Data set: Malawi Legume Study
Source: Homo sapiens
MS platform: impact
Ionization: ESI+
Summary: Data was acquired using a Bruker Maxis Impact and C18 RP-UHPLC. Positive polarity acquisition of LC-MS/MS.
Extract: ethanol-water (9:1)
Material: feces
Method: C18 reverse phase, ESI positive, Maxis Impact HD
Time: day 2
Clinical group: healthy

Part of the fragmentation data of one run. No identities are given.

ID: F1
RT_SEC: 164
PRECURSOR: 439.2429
| 质荷比 | 相对强度 % |
| :-: | :-: |
| 98.060 | 5 |
| 119.049 | 8 |
| 147.045 | 100 |
| 149.051 | 8 |
| 201.053 | 13 |
| 203.123 | 14 |
| 204.104 | 52 |
| 235.074 | 5 |
| 274.195 | 10 |
| 275.177 | 15 |
| 292.202 | 55 |
| 293.205 | 18 |
| 294.219 | 10 |
| 323.094 | 17 |
| 421.216 | 11 |
| 422.158 | 13 |
| 423.162 | 7 |
| 439.244 | 33 |
END

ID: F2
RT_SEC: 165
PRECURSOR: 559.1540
| 质荷比 | 相对强度 % |
| :-: | :-: |
| 110.028 | 5 |
| 141.072 | 6 |
| 162.054 | 100 |
| 163.061 | 5 |
| 190.050 | 19 |
| 208.063 | 26 |
| 209.067 | 6 |
| 316.083 | 11 |
| 334.090 | 20 |
| 349.329 | 8 |
| 352.101 | 12 |
| 354.109 | 8 |
| 403.494 | 6 |
| 404.805 | 6 |
| 463.142 | 8 |
| 528.233 | 6 |
| 539.606 | 6 |
| 559.157 | 11 |
END

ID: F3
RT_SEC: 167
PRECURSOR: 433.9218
| 质荷比 | 相对强度 % |
| :-: | :-: |
| 110.073 | 6 |
| 119.048 | 19 |
| 126.054 | 4 |
| 147.045 | 100 |
| 155.117 | 4 |
| 167.120 | 4 |
| 203.119 | 6 |
| 204.103 | 79 |
| 211.129 | 5 |
| 218.117 | 10 |
| 219.125 | 5 |
| 221.128 | 7 |
| 274.196 | 5 |
| 275.179 | 14 |
| 291.966 | 4 |
| 292.201 | 36 |
| 316.884 | 4 |
| 321.194 | 4 |
END

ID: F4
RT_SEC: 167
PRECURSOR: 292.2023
| 质荷比 | 相对强度 % |
| :-: | :-: |
| 119.047 | 18 |
| 146.034 | 7 |
| 147.044 | 97 |
| 164.006 | 7 |
| 188.070 | 8 |
| 191.146 | 7 |
| 201.007 | 7 |
| 204.100 | 48 |
| 205.108 | 7 |
| 216.993 | 7 |
| 221.136 | 19 |
| 222.127 | 8 |
| 224.850 | 7 |
| 226.077 | 12 |
| 256.936 | 9 |
| 274.195 | 9 |
| 275.174 | 18 |
| 292.205 | 100 |
END

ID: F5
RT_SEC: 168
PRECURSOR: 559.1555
| 质荷比 | 相对强度 % |
| :-: | :-: |
| 134.063 | 6 |
| 148.044 | 5 |
| 162.055 | 100 |
| 177.053 | 5 |
| 190.051 | 18 |
| 191.026 | 5 |
| 208.060 | 29 |
| 280.082 | 7 |
| 284.006 | 5 |
| 334.092 | 18 |
| 352.108 | 25 |
| 407.197 | 5 |
| 440.330 | 5 |
| 477.972 | 6 |
| 486.132 | 10 |
| 496.696 | 6 |
| 538.914 | 5 |
| 559.154 | 5 |
END

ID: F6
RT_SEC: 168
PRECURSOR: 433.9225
| 质荷比 | 相对强度 % |
| :-: | :-: |
| 80.049 | 3 |
| 119.049 | 9 |
| 146.162 | 2 |
| 147.044 | 100 |
| 156.080 | 4 |
| 191.019 | 4 |
| 204.103 | 41 |
| 218.134 | 3 |
| 221.125 | 8 |
| 241.079 | 3 |
| 251.135 | 4 |
| 275.174 | 11 |
| 289.051 | 4 |
| 292.202 | 25 |
| 344.881 | 3 |
| 364.215 | 5 |
| 377.968 | 3 |
| 433.923 | 4 |
END

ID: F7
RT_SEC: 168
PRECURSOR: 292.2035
| 质荷比 | 相对强度 % |
| :-: | :-: |
| 95.088 | 10 |
| 119.053 | 7 |
| 128.893 | 8 |
| 129.134 | 8 |
| 147.044 | 28 |
| 197.861 | 12 |
| 204.099 | 41 |
| 211.107 | 9 |
| 221.127 | 26 |
| 243.108 | 7 |
| 249.155 | 7 |
| 261.034 | 10 |
| 270.918 | 7 |
| 275.131 | 9 |
| 275.174 | 16 |
| 276.270 | 11 |
| 280.138 | 8 |
| 292.207 | 100 |
END

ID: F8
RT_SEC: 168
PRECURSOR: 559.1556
| 质荷比 | 相对强度 % |
| :-: | :-: |
| 118.089 | 6 |
| 162.055 | 100 |
| 163.059 | 19 |
| 190.049 | 34 |
| 191.051 | 7 |
| 198.943 | 7 |
| 208.059 | 35 |
| 250.067 | 7 |
| 307.281 | 7 |
| 316.085 | 8 |
| 326.003 | 5 |
| 334.010 | 8 |
| 334.090 | 19 |
| 337.973 | 6 |
| 338.401 | 6 |
| 352.100 | 11 |
| 376.863 | 6 |
| 397.187 | 6 |
END

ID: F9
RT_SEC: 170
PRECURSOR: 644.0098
| 质荷比 | 相对强度 % |
| :-: | :-: |
| 139.059 | 16 |
| 163.057 | 13 |
| 195.046 | 11 |
| 242.074 | 11 |
| 266.061 | 17 |
| 306.023 | 11 |
| 319.192 | 16 |
| 366.148 | 12 |
| 430.048 | 11 |
| 441.031 | 11 |
| 508.705 | 17 |
| 554.181 | 11 |
| 556.374 | 13 |
| 569.731 | 16 |
| 570.736 | 14 |
| 602.045 | 12 |
| 641.000 | 24 |
| 644.006 | 100 |
END

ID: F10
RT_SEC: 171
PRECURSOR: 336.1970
| 质荷比 | 相对强度 % |
| :-: | :-: |
| 86.095 | 34 |
| 93.035 | 38 |
| 120.049 | 32 |
| 121.076 | 38 |
| 174.226 | 32 |
| 176.106 | 36 |
| 187.011 | 56 |
| 223.111 | 61 |
| 227.130 | 51 |
| 233.165 | 100 |
| 235.067 | 30 |
| 261.161 | 93 |
| 267.918 | 37 |
| 269.007 | 47 |
| 276.962 | 36 |
| 290.727 | 39 |
| 301.311 | 39 |
| 313.203 | 31 |
END

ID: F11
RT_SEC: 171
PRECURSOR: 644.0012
| 质荷比 | 相对强度 % |
| :-: | :-: |
| 127.038 | 11 |
| 204.083 | 11 |
| 254.924 | 10 |
| 300.061 | 8 |
| 312.928 | 7 |
| 339.213 | 8 |
| 361.866 | 9 |
| 436.915 | 7 |
| 449.111 | 8 |
| 461.495 | 9 |
| 498.559 | 7 |
| 540.000 | 11 |
| 560.779 | 7 |
| 579.325 | 7 |
| 602.031 | 11 |
| 613.064 | 8 |
| 641.502 | 8 |
| 644.008 | 100 |
END

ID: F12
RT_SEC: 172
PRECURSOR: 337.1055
| 质荷比 | 相对强度 % |
| :-: | :-: |
| 97.029 | 4 |
| 120.080 | 11 |
| 153.023 | 4 |
| 179.041 | 4 |
| 182.060 | 4 |
| 189.147 | 4 |
| 223.110 | 4 |
| 224.111 | 4 |
| 229.077 | 4 |
| 233.168 | 5 |
| 233.872 | 5 |
| 234.150 | 4 |
| 256.114 | 4 |
| 266.079 | 4 |
| 302.745 | 4 |
| 318.937 | 4 |
| 331.222 | 7 |
| 337.103 | 100 |
END

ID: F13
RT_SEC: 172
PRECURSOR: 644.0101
| 质荷比 | 相对强度 % |
| :-: | :-: |
| 199.180 | 13 |
| 227.035 | 8 |
| 301.888 | 9 |
| 312.989 | 7 |
| 316.019 | 8 |
| 358.995 | 8 |
| 460.672 | 8 |
| 519.609 | 13 |
| 522.002 | 8 |
| 534.510 | 8 |
| 560.823 | 8 |
| 578.202 | 8 |
| 587.826 | 12 |
| 593.960 | 9 |
| 601.969 | 14 |
| 609.726 | 9 |
| 640.357 | 8 |
| 644.010 | 100 |
END

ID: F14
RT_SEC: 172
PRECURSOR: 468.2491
| 质荷比 | 相对强度 % |
| :-: | :-: |
| 147.046 | 51 |
| 148.050 | 26 |
| 168.141 | 9 |
| 177.058 | 72 |
| 182.935 | 9 |
| 189.051 | 10 |
| 221.165 | 9 |
| 236.921 | 13 |
| 281.004 | 10 |
| 292.204 | 13 |
| 305.188 | 11 |
| 322.210 | 42 |
| 384.930 | 10 |
| 408.970 | 10 |
| 419.033 | 10 |
| 432.889 | 12 |
| 465.705 | 10 |
| 468.255 | 100 |
END

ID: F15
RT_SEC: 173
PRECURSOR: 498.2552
| 质荷比 | 相对强度 % |
| :-: | :-: |
| 127.042 | 6 |
| 145.027 | 20 |
| 174.055 | 5 |
| 177.056 | 65 |
| 178.056 | 7 |
| 229.160 | 6 |
| 234.112 | 18 |
| 265.153 | 6 |
| 304.201 | 6 |
| 305.202 | 5 |
| 320.978 | 6 |
| 322.212 | 20 |
| 323.218 | 6 |
| 348.191 | 6 |
| 441.027 | 6 |
| 459.885 | 5 |
| 495.257 | 12 |
| 498.261 | 100 |
END

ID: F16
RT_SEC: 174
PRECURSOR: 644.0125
| 质荷比 | 相对强度 % |
| :-: | :-: |
| 183.041 | 8 |
| 250.101 | 9 |
| 256.887 | 9 |
| 321.013 | 9 |
| 363.170 | 8 |
| 382.042 | 8 |
| 396.088 | 8 |
| 431.065 | 11 |
| 478.774 | 9 |
| 485.685 | 8 |
| 516.954 | 11 |
| 521.546 | 8 |
| 543.917 | 8 |
| 562.744 | 12 |
| 565.005 | 8 |
| 602.034 | 9 |
| 642.286 | 10 |
| 644.009 | 100 |
END

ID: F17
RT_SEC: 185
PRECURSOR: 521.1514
| 质荷比 | 相对强度 % |
| :-: | :-: |
| 139.075 | 11 |
| 145.028 | 31 |
| 177.055 | 100 |
| 178.055 | 21 |
| 249.100 | 8 |
| 257.027 | 13 |
| 265.164 | 13 |
| 345.110 | 34 |
| 346.093 | 10 |
| 419.197 | 9 |
| 439.168 | 11 |
| 463.082 | 10 |
| 465.093 | 9 |
| 465.198 | 10 |
| 493.136 | 9 |
| 501.293 | 9 |
| 502.536 | 9 |
| 521.156 | 53 |
END

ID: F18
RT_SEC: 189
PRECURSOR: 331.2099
| 质荷比 | 相对强度 % |
| :-: | :-: |
| 85.102 | 6 |
| 123.082 | 6 |
| 149.057 | 16 |
| 156.138 | 5 |
| 188.982 | 5 |
| 201.023 | 5 |
| 206.087 | 7 |
| 229.099 | 5 |
| 242.925 | 6 |
| 248.155 | 7 |
| 260.044 | 6 |
| 286.997 | 6 |
| 295.995 | 5 |
| 298.135 | 11 |
| 302.950 | 6 |
| 311.068 | 5 |
| 314.049 | 8 |
| 331.210 | 100 |
END

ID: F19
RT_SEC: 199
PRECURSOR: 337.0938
| 质荷比 | 相对强度 % |
| :-: | :-: |
| 84.078 | 78 |
| 95.083 | 67 |
| 99.044 | 69 |
| 125.027 | 69 |
| 128.040 | 67 |
| 147.044 | 83 |
| 175.035 | 64 |
| 176.019 | 67 |
| 224.031 | 64 |
| 241.992 | 100 |
| 247.983 | 61 |
| 254.866 | 67 |
| 255.023 | 53 |
| 283.142 | 100 |
| 284.197 | 56 |
| 285.102 | 69 |
| 307.050 | 78 |
| 324.041 | 72 |
END

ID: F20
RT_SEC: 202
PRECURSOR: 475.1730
| 质荷比 | 相对强度 % |
| :-: | :-: |
| 213.133 | 9 |
| 239.118 | 8 |
| 240.116 | 9 |
| 271.143 | 28 |
| 299.135 | 100 |
| 300.140 | 28 |
| 332.991 | 8 |
| 367.400 | 8 |
| 405.953 | 9 |
| 411.141 | 9 |
| 413.509 | 9 |
| 426.043 | 9 |
| 431.008 | 8 |
| 443.096 | 8 |
| 450.484 | 10 |
| 459.179 | 8 |
| 461.238 | 10 |
| 475.176 | 35 |
END

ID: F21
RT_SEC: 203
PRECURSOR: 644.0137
| 质荷比 | 相对强度 % |
| :-: | :-: |
| 93.067 | 6 |
| 163.059 | 8 |
| 217.130 | 7 |
| 391.070 | 6 |
| 485.316 | 12 |
| 507.995 | 7 |
| 538.601 | 7 |
| 545.581 | 7 |
| 546.618 | 7 |
| 561.454 | 7 |
| 572.094 | 6 |
| 593.609 | 6 |
| 602.010 | 10 |
| 603.018 | 7 |
| 606.082 | 7 |
| 642.021 | 9 |
| 642.213 | 7 |
| 644.017 | 100 |
END

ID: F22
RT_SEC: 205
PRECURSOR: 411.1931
| 质荷比 | 相对强度 % |
| :-: | :-: |
| 89.105 | 9 |
| 118.037 | 9 |
| 119.086 | 9 |
| 139.084 | 10 |
| 145.027 | 62 |
| 145.064 | 11 |
| 147.042 | 26 |
| 177.053 | 100 |
| 178.059 | 15 |
| 235.144 | 93 |
| 265.155 | 56 |
| 266.132 | 10 |
| 291.130 | 10 |
| 291.940 | 9 |
| 295.874 | 11 |
| 347.894 | 9 |
| 391.800 | 16 |
| 411.188 | 73 |
END

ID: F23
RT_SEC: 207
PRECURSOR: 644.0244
| 质荷比 | 相对强度 % |
| :-: | :-: |
| 178.062 | 81 |
| 185.026 | 69 |
| 185.949 | 74 |
| 398.759 | 95 |
| 398.943 | 76 |
| 435.994 | 71 |
| 456.160 | 79 |
| 461.494 | 76 |
| 463.010 | 79 |
| 464.102 | 69 |
| 477.007 | 74 |
| 491.560 | 69 |
| 493.045 | 69 |
| 537.600 | 74 |
| 563.815 | 83 |
| 573.573 | 100 |
| 602.018 | 74 |
| 642.005 | 86 |
END

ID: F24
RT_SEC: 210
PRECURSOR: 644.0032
| 质荷比 | 相对强度 % |
| :-: | :-: |
| 228.042 | 7 |
| 345.162 | 9 |
| 350.406 | 5 |
| 360.185 | 6 |
| 362.240 | 5 |
| 366.816 | 5 |
| 367.094 | 6 |
| 544.932 | 6 |
| 548.137 | 5 |
| 575.680 | 5 |
| 581.092 | 6 |
| 602.030 | 13 |
| 632.002 | 6 |
| 641.000 | 17 |
| 641.345 | 5 |
| 641.522 | 9 |
| 642.375 | 7 |
| 644.012 | 100 |
END

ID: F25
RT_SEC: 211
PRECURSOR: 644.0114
| 质荷比 | 相对强度 % |
| :-: | :-: |
| 99.042 | 8 |
| 176.993 | 7 |
| 314.219 | 9 |
| 341.110 | 8 |
| 425.264 | 10 |
| 463.498 | 8 |
| 504.857 | 8 |
| 522.021 | 8 |
| 547.650 | 8 |
| 549.496 | 7 |
| 555.637 | 8 |
| 558.949 | 8 |
| 602.023 | 15 |
| 622.999 | 10 |
| 641.005 | 14 |
| 641.361 | 11 |
| 642.053 | 8 |
| 644.012 | 100 |
END

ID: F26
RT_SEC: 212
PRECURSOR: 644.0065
| 质荷比 | 相对强度 % |
| :-: | :-: |
| 125.991 | 8 |
| 131.066 | 9 |
| 167.090 | 9 |
| 304.932 | 9 |
| 365.814 | 12 |
| 368.865 | 10 |
| 369.339 | 8 |
| 400.438 | 9 |
| 412.375 | 8 |
| 432.313 | 8 |
| 435.031 | 8 |
| 492.661 | 8 |
| 543.489 | 8 |
| 598.960 | 8 |
| 602.021 | 11 |
| 639.325 | 9 |
| 641.500 | 8 |
| 644.010 | 100 |
END

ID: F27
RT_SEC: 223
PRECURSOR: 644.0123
| 质荷比 | 相对强度 % |
| :-: | :-: |
| 148.060 | 11 |
| 159.011 | 9 |
| 276.971 | 9 |
| 374.043 | 11 |
| 451.994 | 11 |
| 481.009 | 12 |
| 482.142 | 14 |
| 512.761 | 9 |
| 513.527 | 10 |
| 538.072 | 10 |
| 545.544 | 10 |
| 580.903 | 9 |
| 598.377 | 12 |
| 599.074 | 9 |
| 605.144 | 12 |
| 614.061 | 9 |
| 641.009 | 35 |
| 644.013 | 100 |
END

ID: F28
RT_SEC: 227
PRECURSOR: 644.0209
| 质荷比 | 相对强度 % |
| :-: | :-: |
| 124.035 | 61 |
| 235.097 | 63 |
| 274.270 | 55 |
| 300.159 | 69 |
| 334.103 | 53 |
| 358.993 | 73 |
| 401.301 | 78 |
| 402.382 | 65 |
| 415.296 | 53 |
| 480.217 | 57 |
| 483.153 | 61 |
| 486.130 | 57 |
| 486.487 | 78 |
| 493.374 | 67 |
| 504.089 | 69 |
| 543.881 | 100 |
| 619.969 | 65 |
| 641.503 | 88 |
END

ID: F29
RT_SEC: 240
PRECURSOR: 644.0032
| 质荷比 | 相对强度 % |
| :-: | :-: |
| 282.914 | 12 |
| 293.206 | 10 |
| 315.020 | 11 |
| 343.993 | 21 |
| 397.300 | 11 |
| 405.255 | 10 |
| 415.395 | 14 |
| 468.447 | 10 |
| 477.995 | 11 |
| 533.033 | 13 |
| 539.813 | 17 |
| 544.074 | 15 |
| 562.578 | 14 |
| 576.316 | 15 |
| 592.580 | 10 |
| 593.123 | 11 |
| 603.014 | 11 |
| 644.010 | 100 |
END

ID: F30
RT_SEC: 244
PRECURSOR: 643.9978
| 质荷比 | 相对强度 % |
| :-: | :-: |
| 147.045 | 74 |
| 265.076 | 52 |
| 281.012 | 63 |
| 295.258 | 57 |
| 297.108 | 54 |
| 301.118 | 61 |
| 333.898 | 65 |
| 372.087 | 54 |
| 418.107 | 54 |
| 419.833 | 100 |
| 425.022 | 61 |
| 433.063 | 50 |
| 494.025 | 61 |
| 524.978 | 52 |
| 535.170 | 63 |
| 572.959 | 50 |
| 576.877 | 50 |
| 609.931 | 69 |
END

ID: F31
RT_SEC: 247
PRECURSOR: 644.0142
| 质荷比 | 相对强度 % |
| :-: | :-: |
| 210.988 | 9 |
| 237.019 | 8 |
| 265.145 | 9 |
| 281.950 | 8 |
| 339.254 | 9 |
| 353.204 | 9 |
| 450.479 | 8 |
| 452.394 | 8 |
| 465.539 | 9 |
| 510.395 | 8 |
| 522.200 | 9 |
| 525.998 | 9 |
| 538.955 | 8 |
| 598.017 | 9 |
| 614.923 | 9 |
| 622.025 | 8 |
| 641.012 | 8 |
| 644.011 | 100 |
END

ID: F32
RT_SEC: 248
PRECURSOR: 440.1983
| 质荷比 | 相对强度 % |
| :-: | :-: |
| 99.984 | 12 |
| 115.964 | 11 |
| 137.065 | 9 |
| 145.030 | 24 |
| 149.051 | 10 |
| 151.080 | 10 |
| 177.054 | 100 |
| 331.213 | 9 |
| 337.233 | 9 |
| 351.089 | 16 |
| 352.089 | 14 |
| 359.245 | 10 |
| 360.820 | 9 |
| 385.295 | 10 |
| 393.930 | 9 |
| 398.893 | 9 |
| 399.088 | 11 |
| 431.896 | 9 |
END

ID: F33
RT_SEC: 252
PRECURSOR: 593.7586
| 质荷比 | 相对强度 % |
| :-: | :-: |
| 89.060 | 100 |
| 90.064 | 13 |
| 102.067 | 38 |
| 124.080 | 22 |
| 133.086 | 75 |
| 146.093 | 21 |
| 155.104 | 21 |
| 177.111 | 44 |
| 188.104 | 17 |
| 199.125 | 17 |
| 221.135 | 31 |
| 234.149 | 17 |
| 263.002 | 11 |
| 294.859 | 14 |
| 470.254 | 20 |
| 491.176 | 11 |
| 518.382 | 15 |
| 527.940 | 11 |
END

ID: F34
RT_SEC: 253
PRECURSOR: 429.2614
| 质荷比 | 相对强度 % |
| :-: | :-: |
| 118.919 | 4 |
| 133.104 | 4 |
| 175.153 | 3 |
| 193.130 | 4 |
| 235.016 | 4 |
| 244.145 | 3 |
| 255.157 | 3 |
| 273.941 | 3 |
| 304.988 | 4 |
| 305.162 | 3 |
| 335.238 | 6 |
| 339.137 | 3 |
| 388.956 | 4 |
| 389.270 | 5 |
| 416.259 | 3 |
| 417.745 | 8 |
| 426.749 | 6 |
| 429.265 | 100 |
END

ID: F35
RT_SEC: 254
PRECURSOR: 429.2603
| 质荷比 | 相对强度 % |
| :-: | :-: |
| 225.025 | 3 |
| 241.158 | 3 |
| 265.751 | 2 |
| 289.143 | 2 |
| 314.202 | 2 |
| 335.959 | 2 |
| 353.247 | 3 |
| 354.253 | 3 |
| 357.243 | 2 |
| 371.262 | 2 |
| 381.452 | 2 |
| 409.250 | 2 |
| 417.749 | 3 |
| 420.099 | 3 |
| 426.759 | 11 |
| 427.251 | 3 |
| 427.341 | 2 |
| 429.260 | 100 |
END

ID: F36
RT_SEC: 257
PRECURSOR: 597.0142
| 质荷比 | 相对强度 % |
| :-: | :-: |
| 80.054 | 35 |
| 89.059 | 100 |
| 102.067 | 32 |
| 124.078 | 16 |
| 133.086 | 90 |
| 144.078 | 33 |
| 146.093 | 25 |
| 166.089 | 23 |
| 177.114 | 42 |
| 188.106 | 22 |
| 196.085 | 16 |
| 199.128 | 40 |
| 210.112 | 18 |
| 219.117 | 24 |
| 221.137 | 17 |
| 222.141 | 19 |
| 265.152 | 24 |
| 276.155 | 32 |
END

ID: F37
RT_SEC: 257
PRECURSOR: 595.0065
| 质荷比 | 相对强度 % |
| :-: | :-: |
| 80.055 | 20 |
| 87.043 | 18 |
| 89.058 | 64 |
| 102.067 | 16 |
| 124.081 | 26 |
| 131.069 | 17 |
| 133.086 | 100 |
| 134.089 | 20 |
| 144.078 | 18 |
| 146.096 | 19 |
| 166.090 | 20 |
| 174.075 | 16 |
| 177.114 | 36 |
| 188.099 | 15 |
| 210.120 | 22 |
| 221.139 | 30 |
| 233.068 | 15 |
| 265.169 | 14 |
END

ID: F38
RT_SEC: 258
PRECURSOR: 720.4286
| 质荷比 | 相对强度 % |
| :-: | :-: |
| 80.054 | 15 |
| 87.044 | 10 |
| 89.058 | 100 |
| 102.067 | 15 |
| 117.090 | 11 |
| 124.082 | 29 |
| 133.085 | 44 |
| 146.094 | 11 |
| 155.097 | 18 |
| 166.089 | 20 |
| 168.107 | 20 |
| 177.114 | 46 |
| 199.125 | 16 |
| 221.138 | 21 |
| 254.141 | 18 |
| 393.212 | 10 |
| 397.249 | 13 |
| 602.108 | 10 |
END

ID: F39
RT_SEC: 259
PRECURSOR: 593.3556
| 质荷比 | 相对强度 % |
| :-: | :-: |
| 80.054 | 12 |
| 87.042 | 18 |
| 89.059 | 100 |
| 90.064 | 8 |
| 102.069 | 35 |
| 107.068 | 9 |
| 117.090 | 9 |
| 124.081 | 32 |
| 133.084 | 77 |
| 144.080 | 9 |
| 146.093 | 17 |
| 155.099 | 13 |
| 168.106 | 10 |
| 177.087 | 10 |
| 177.113 | 54 |
| 199.126 | 27 |
| 221.138 | 31 |
| 301.841 | 10 |
END

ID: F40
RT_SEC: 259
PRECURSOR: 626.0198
| 质荷比 | 相对强度 % |
| :-: | :-: |
| 89.059 | 15 |
| 133.086 | 13 |
| 168.109 | 6 |
| 177.111 | 8 |
| 188.101 | 5 |
| 212.920 | 6 |
| 243.938 | 4 |
| 245.936 | 7 |
| 246.917 | 5 |
| 247.933 | 5 |
| 351.958 | 4 |
| 381.316 | 5 |
| 475.992 | 4 |
| 540.000 | 4 |
| 541.010 | 8 |
| 622.030 | 22 |
| 623.032 | 100 |
| 624.037 | 11 |
END

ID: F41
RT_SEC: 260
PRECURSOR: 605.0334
| 质荷比 | 相对强度 % |
| :-: | :-: |
| 80.054 | 37 |
| 87.042 | 23 |
| 89.060 | 87 |
| 102.068 | 61 |
| 107.067 | 14 |
| 124.080 | 19 |
| 133.086 | 100 |
| 134.088 | 12 |
| 146.095 | 30 |
| 155.103 | 28 |
| 164.103 | 12 |
| 166.093 | 16 |
| 168.107 | 24 |
| 177.111 | 72 |
| 199.127 | 23 |
| 221.137 | 33 |
| 243.150 | 14 |
| 250.831 | 10 |
END

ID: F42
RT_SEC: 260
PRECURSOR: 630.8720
| 质荷比 | 相对强度 % |
| :-: | :-: |
| 80.054 | 22 |
| 87.045 | 23 |
| 89.058 | 100 |
| 102.067 | 45 |
| 117.091 | 13 |
| 124.080 | 42 |
| 133.086 | 94 |
| 146.093 | 21 |
| 155.100 | 21 |
| 168.108 | 16 |
| 175.091 | 15 |
| 177.113 | 62 |
| 178.113 | 12 |
| 188.107 | 15 |
| 199.126 | 20 |
| 381.317 | 16 |
| 382.312 | 12 |
| 628.022 | 14 |
END

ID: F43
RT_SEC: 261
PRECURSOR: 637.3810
| 质荷比 | 相对强度 % |
| :-: | :-: |
| 80.055 | 40 |
| 87.042 | 37 |
| 89.060 | 100 |
| 102.067 | 49 |
| 124.080 | 40 |
| 133.086 | 94 |
| 134.090 | 18 |
| 146.095 | 44 |
| 166.089 | 15 |
| 168.109 | 17 |
| 177.112 | 62 |
| 190.121 | 11 |
| 199.127 | 15 |
| 221.139 | 46 |
| 232.131 | 16 |
| 243.154 | 16 |
| 254.146 | 11 |
| 309.191 | 13 |
END

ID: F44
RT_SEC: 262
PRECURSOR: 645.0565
| 质荷比 | 相对强度 % |
| :-: | :-: |
| 80.055 | 20 |
| 87.042 | 26 |
| 89.060 | 84 |
| 102.066 | 17 |
| 117.092 | 25 |
| 124.081 | 26 |
| 133.086 | 100 |
| 144.080 | 11 |
| 146.095 | 23 |
| 155.100 | 17 |
| 166.089 | 17 |
| 168.106 | 21 |
| 177.113 | 77 |
| 190.119 | 12 |
| 199.126 | 12 |
| 221.139 | 34 |
| 236.150 | 12 |
| 243.151 | 18 |
END

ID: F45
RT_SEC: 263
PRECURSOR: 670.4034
| 质荷比 | 相对强度 % |
| :-: | :-: |
| 80.054 | 18 |
| 89.059 | 79 |
| 102.068 | 23 |
| 124.080 | 30 |
| 133.085 | 100 |
| 144.077 | 22 |
| 146.093 | 26 |
| 155.100 | 38 |
| 166.093 | 13 |
| 177.112 | 33 |
| 188.105 | 43 |
| 190.122 | 18 |
| 212.139 | 15 |
| 221.136 | 13 |
| 243.154 | 18 |
| 276.159 | 14 |
| 279.823 | 13 |
| 309.193 | 13 |
END

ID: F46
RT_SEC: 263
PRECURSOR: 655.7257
| 质荷比 | 相对强度 % |
| :-: | :-: |
| 87.040 | 14 |
| 89.059 | 100 |
| 124.082 | 32 |
| 133.086 | 65 |
| 146.093 | 15 |
| 155.099 | 28 |
| 165.096 | 12 |
| 166.089 | 12 |
| 177.113 | 40 |
| 188.105 | 25 |
| 190.121 | 25 |
| 199.128 | 14 |
| 210.111 | 18 |
| 219.126 | 13 |
| 221.141 | 11 |
| 243.150 | 11 |
| 245.147 | 13 |
| 265.165 | 11 |
END

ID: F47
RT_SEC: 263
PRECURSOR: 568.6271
| 质荷比 | 相对强度 % |
| :-: | :-: |
| 80.053 | 18 |
| 87.046 | 15 |
| 89.059 | 100 |
| 102.068 | 15 |
| 124.079 | 40 |
| 133.087 | 65 |
| 146.093 | 15 |
| 155.098 | 32 |
| 159.106 | 11 |
| 166.085 | 12 |
| 168.105 | 16 |
| 175.086 | 12 |
| 177.113 | 49 |
| 188.101 | 14 |
| 199.127 | 21 |
| 221.139 | 32 |
| 265.163 | 22 |
| 411.209 | 14 |
END

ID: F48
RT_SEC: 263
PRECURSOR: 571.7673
| 质荷比 | 相对强度 % |
| :-: | :-: |
| 80.054 | 45 |
| 87.042 | 17 |
| 89.059 | 100 |
| 90.062 | 13 |
| 102.066 | 38 |
| 115.076 | 13 |
| 124.080 | 69 |
| 133.085 | 70 |
| 144.077 | 29 |
| 146.095 | 36 |
| 155.100 | 36 |
| 166.091 | 12 |
| 168.108 | 30 |
| 177.113 | 60 |
| 199.125 | 21 |
| 210.111 | 19 |
| 232.128 | 13 |
| 243.155 | 12 |
END

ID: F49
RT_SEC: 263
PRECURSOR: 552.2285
| 质荷比 | 相对强度 % |
| :-: | :-: |
| 89.058 | 23 |
| 124.078 | 25 |
| 125.067 | 13 |
| 133.087 | 22 |
| 146.092 | 13 |
| 177.112 | 11 |
| 188.109 | 12 |
| 395.230 | 12 |
| 413.234 | 36 |
| 414.241 | 19 |
| 432.246 | 12 |
| 493.179 | 12 |
| 494.195 | 12 |
| 507.163 | 11 |
| 511.201 | 22 |
| 517.383 | 19 |
| 529.214 | 100 |
| 530.196 | 21 |
END

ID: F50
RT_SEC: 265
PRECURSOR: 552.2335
| 质荷比 | 相对强度 % |
| :-: | :-: |
| 89.058 | 17 |
| 102.068 | 38 |
| 133.084 | 39 |
| 166.099 | 10 |
| 177.112 | 18 |
| 219.088 | 11 |
| 276.155 | 11 |
| 299.042 | 11 |
| 355.896 | 11 |
| 395.226 | 18 |
| 413.238 | 13 |
| 431.243 | 18 |
| 491.964 | 10 |
| 511.192 | 13 |
| 512.202 | 15 |
| 529.208 | 100 |
| 530.217 | 31 |
| 537.305 | 12 |
END

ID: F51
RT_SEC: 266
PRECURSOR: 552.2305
| 质荷比 | 相对强度 % |
| :-: | :-: |
| 80.053 | 10 |
| 87.047 | 10 |
| 124.094 | 13 |
| 133.083 | 12 |
| 199.130 | 16 |
| 289.100 | 11 |
| 348.150 | 11 |
| 375.230 | 10 |
| 385.873 | 10 |
| 395.227 | 28 |
| 413.240 | 46 |
| 414.247 | 21 |
| 431.246 | 17 |
| 494.197 | 13 |
| 511.200 | 36 |
| 529.210 | 100 |
| 530.223 | 17 |
| 531.225 | 22 |
END

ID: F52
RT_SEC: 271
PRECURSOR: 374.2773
| 质荷比 | 相对强度 % |
| :-: | :-: |
| 145.102 | 7 |
| 159.116 | 8 |
| 171.119 | 4 |
| 187.149 | 5 |
| 199.148 | 7 |
| 209.131 | 4 |
| 213.165 | 8 |
| 227.181 | 4 |
| 239.179 | 10 |
| 245.153 | 6 |
| 254.205 | 5 |
| 255.207 | 5 |
| 319.241 | 6 |
| 337.255 | 5 |
| 355.263 | 100 |
| 356.266 | 28 |
| 357.275 | 5 |
| 374.278 | 11 |
END

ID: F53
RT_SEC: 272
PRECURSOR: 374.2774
| 质荷比 | 相对强度 % |
| :-: | :-: |
| 145.101 | 4 |
| 159.117 | 5 |
| 171.118 | 3 |
| 185.132 | 4 |
| 199.148 | 5 |
| 213.163 | 4 |
| 227.179 | 4 |
| 239.180 | 10 |
| 245.155 | 9 |
| 247.167 | 3 |
| 254.204 | 5 |
| 255.209 | 3 |
| 273.185 | 4 |
| 337.254 | 7 |
| 355.264 | 100 |
| 356.267 | 29 |
| 357.268 | 3 |
| 374.276 | 10 |
END

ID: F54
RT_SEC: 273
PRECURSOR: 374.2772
| 质荷比 | 相对强度 % |
| :-: | :-: |
| 133.101 | 4 |
| 145.101 | 6 |
| 157.101 | 3 |
| 159.118 | 6 |
| 171.114 | 3 |
| 199.149 | 5 |
| 213.163 | 6 |
| 227.145 | 3 |
| 227.180 | 5 |
| 239.180 | 7 |
| 245.154 | 10 |
| 254.202 | 6 |
| 273.182 | 4 |
| 337.254 | 6 |
| 355.264 | 100 |
| 356.268 | 23 |
| 357.273 | 4 |
| 374.279 | 12 |
END

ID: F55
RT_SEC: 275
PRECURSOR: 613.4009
| 质荷比 | 相对强度 % |
| :-: | :-: |
| 102.069 | 6 |
| 141.017 | 9 |
| 159.121 | 9 |
| 177.166 | 7 |
| 187.151 | 6 |
| 203.177 | 7 |
| 215.182 | 9 |
| 255.211 | 13 |
| 257.227 | 10 |
| 381.314 | 7 |
| 383.329 | 100 |
| 384.336 | 18 |
| 401.345 | 26 |
| 402.348 | 12 |
| 419.339 | 13 |
| 559.366 | 8 |
| 577.364 | 11 |
| 593.241 | 10 |
END

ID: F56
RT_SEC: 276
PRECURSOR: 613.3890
| 质荷比 | 相对强度 % |
| :-: | :-: |
| 121.100 | 8 |
| 141.018 | 10 |
| 146.095 | 7 |
| 147.119 | 8 |
| 215.183 | 7 |
| 257.242 | 7 |
| 283.242 | 7 |
| 311.147 | 8 |
| 365.320 | 24 |
| 366.322 | 12 |
| 383.333 | 100 |
| 384.334 | 28 |
| 401.339 | 37 |
| 402.341 | 11 |
| 419.364 | 14 |
| 541.352 | 8 |
| 559.364 | 16 |
| 577.358 | 7 |
END

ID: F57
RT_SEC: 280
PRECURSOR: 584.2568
| 质荷比 | 相对强度 % |
| :-: | :-: |
| 180.106 | 17 |
| 199.030 | 11 |
| 227.118 | 12 |
| 231.947 | 12 |
| 237.100 | 14 |
| 238.115 | 11 |
| 239.097 | 14 |
| 270.119 | 14 |
| 279.114 | 19 |
| 284.116 | 15 |
| 297.121 | 74 |
| 298.125 | 12 |
| 299.137 | 18 |
| 368.946 | 11 |
| 408.204 | 11 |
| 465.225 | 12 |
| 504.220 | 11 |
| 584.258 | 100 |
END

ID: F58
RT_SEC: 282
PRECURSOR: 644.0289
| 质荷比 | 相对强度 % |
| :-: | :-: |
| 179.005 | 94 |
| 192.034 | 83 |
| 224.967 | 75 |
| 262.898 | 81 |
| 266.995 | 64 |
| 289.227 | 89 |
| 322.916 | 69 |
| 335.159 | 64 |
| 339.666 | 100 |
| 379.836 | 89 |
| 394.200 | 64 |
| 499.188 | 67 |
| 516.302 | 100 |
| 552.263 | 81 |
| 557.929 | 75 |
| 578.034 | 67 |
| 609.703 | 83 |
| 623.267 | 75 |
END

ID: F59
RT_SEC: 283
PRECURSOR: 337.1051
| 质荷比 | 相对强度 % |
| :-: | :-: |
| 127.004 | 5 |
| 149.012 | 5 |
| 158.929 | 4 |
| 162.030 | 3 |
| 178.096 | 5 |
| 180.103 | 3 |
| 200.013 | 4 |
| 206.965 | 6 |
| 267.146 | 3 |
| 271.125 | 6 |
| 279.992 | 6 |
| 291.053 | 4 |
| 302.162 | 3 |
| 302.995 | 5 |
| 330.167 | 4 |
| 331.070 | 4 |
| 331.219 | 4 |
| 337.107 | 100 |
END

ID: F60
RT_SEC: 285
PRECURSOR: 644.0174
| 质荷比 | 相对强度 % |
| :-: | :-: |
| 213.003 | 7 |
| 286.084 | 7 |
| 397.117 | 8 |
| 463.292 | 8 |
| 487.248 | 7 |
| 491.837 | 7 |
| 507.495 | 7 |
| 526.836 | 8 |
| 555.264 | 8 |
| 572.246 | 6 |
| 574.851 | 8 |
| 588.113 | 10 |
| 595.126 | 10 |
| 597.126 | 10 |
| 618.013 | 7 |
| 641.513 | 9 |
| 642.000 | 8 |
| 644.010 | 100 |
END
